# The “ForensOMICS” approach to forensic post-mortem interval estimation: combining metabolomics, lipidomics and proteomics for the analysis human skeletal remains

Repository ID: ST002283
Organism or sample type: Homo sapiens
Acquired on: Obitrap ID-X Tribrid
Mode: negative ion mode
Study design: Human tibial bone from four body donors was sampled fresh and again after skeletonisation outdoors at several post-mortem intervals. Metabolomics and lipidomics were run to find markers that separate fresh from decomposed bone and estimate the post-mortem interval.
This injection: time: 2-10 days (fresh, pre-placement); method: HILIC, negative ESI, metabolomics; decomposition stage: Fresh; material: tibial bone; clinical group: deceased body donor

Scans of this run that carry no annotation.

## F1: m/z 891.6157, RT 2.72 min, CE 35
#peak_mz | Rel. Int. [%]
137.890 | 45
170.992 | 39
187.097 | 42
218.818 | 44
226.845 | 44
237.089 | 47
276.120 | 56
281.247 | 63
283.263 | 100
289.065 | 49
300.216 | 53
403.254 | 56
406.282 | 48
470.769 | 63

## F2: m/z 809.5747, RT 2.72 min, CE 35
#peak_mz | Rel. Int. [%]
97.065 | 7
125.096 | 7
171.101 | 4
187.097 | 5
223.026 | 5
255.232 | 11
281.247 | 8
436.757 | 4
497.346 | 4
687.664 | 4
687.724 | 4
750.471 | 4
758.156 | 4
809.575 | 100

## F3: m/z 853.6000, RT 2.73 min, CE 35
#peak_mz | Rel. Int. [%]
125.096 | 28
187.096 | 16
199.069 | 8
220.201 | 8
241.296 | 8
255.232 | 16
261.133 | 12
281.247 | 13
289.049 | 8
295.227 | 18
484.299 | 9
510.813 | 9
835.586 | 14
853.600 | 100

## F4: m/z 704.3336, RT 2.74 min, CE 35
#peak_mz | Rel. Int. [%]
112.986 | 100
115.883 | 28
147.002 | 31
168.984 | 30
186.999 | 32
194.905 | 29
278.967 | 28
406.853 | 37
430.868 | 32
465.933 | 32
550.977 | 33

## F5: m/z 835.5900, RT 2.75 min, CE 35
#peak_mz | Rel. Int. [%]
125.096 | 11
179.954 | 6
237.757 | 5
255.232 | 9
256.823 | 5
281.246 | 7
295.226 | 9
387.879 | 6
439.048 | 6
539.356 | 8
621.043 | 6
720.794 | 6
817.577 | 11
835.590 | 100

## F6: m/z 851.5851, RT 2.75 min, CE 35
#peak_mz | Rel. Int. [%]
115.076 | 28
125.096 | 100
126.155 | 29
142.111 | 34
167.143 | 38
174.080 | 35
186.930 | 31
187.096 | 45
255.231 | 99
281.247 | 50
549.271 | 42

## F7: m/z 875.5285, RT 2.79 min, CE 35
#peak_mz | Rel. Int. [%]
93.006 | 16
114.093 | 18
117.091 | 18
137.887 | 22
179.036 | 21
219.243 | 29
281.247 | 41
351.419 | 26
403.064 | 26
615.349 | 37
630.585 | 29
643.847 | 29
815.978 | 33
875.524 | 100

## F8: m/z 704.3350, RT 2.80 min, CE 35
#peak_mz | Rel. Int. [%]
102.126 | 4
112.986 | 100
180.973 | 16
239.927 | 4
283.263 | 5
508.339 | 6

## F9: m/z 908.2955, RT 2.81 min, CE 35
#peak_mz | Rel. Int. [%]
103.876 | 26
112.985 | 100
143.106 | 27
180.911 | 40
217.758 | 34
248.960 | 72
546.389 | 45
562.714 | 42
643.996 | 42

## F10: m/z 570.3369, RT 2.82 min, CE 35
#peak_mz | Rel. Int. [%]
78.958 | 3
224.068 | 5
225.072 | 3
283.263 | 39
284.266 | 40
285.269 | 42
391.232 | 7
392.235 | 17
508.339 | 10
509.342 | 11
510.299 | 3
510.345 | 100
524.331 | 13

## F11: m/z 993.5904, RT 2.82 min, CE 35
#peak_mz | Rel. Int. [%]
107.863 | 21
109.138 | 22
120.841 | 27
148.103 | 27
154.159 | 34
228.853 | 33
291.192 | 36
395.242 | 100
447.065 | 36
449.251 | 35
461.533 | 47
641.894 | 40
706.559 | 41
721.466 | 48

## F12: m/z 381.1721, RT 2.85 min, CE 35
#peak_mz | Rel. Int. [%]
84.938 | 7
99.925 | 19
100.933 | 11
115.920 | 6
116.928 | 56
156.960 | 1
252.271 | 1
281.247 | 7
337.182 | 3
351.162 | 2
361.037 | 1
363.162 | 2
369.171 | 3
381.172 | 100
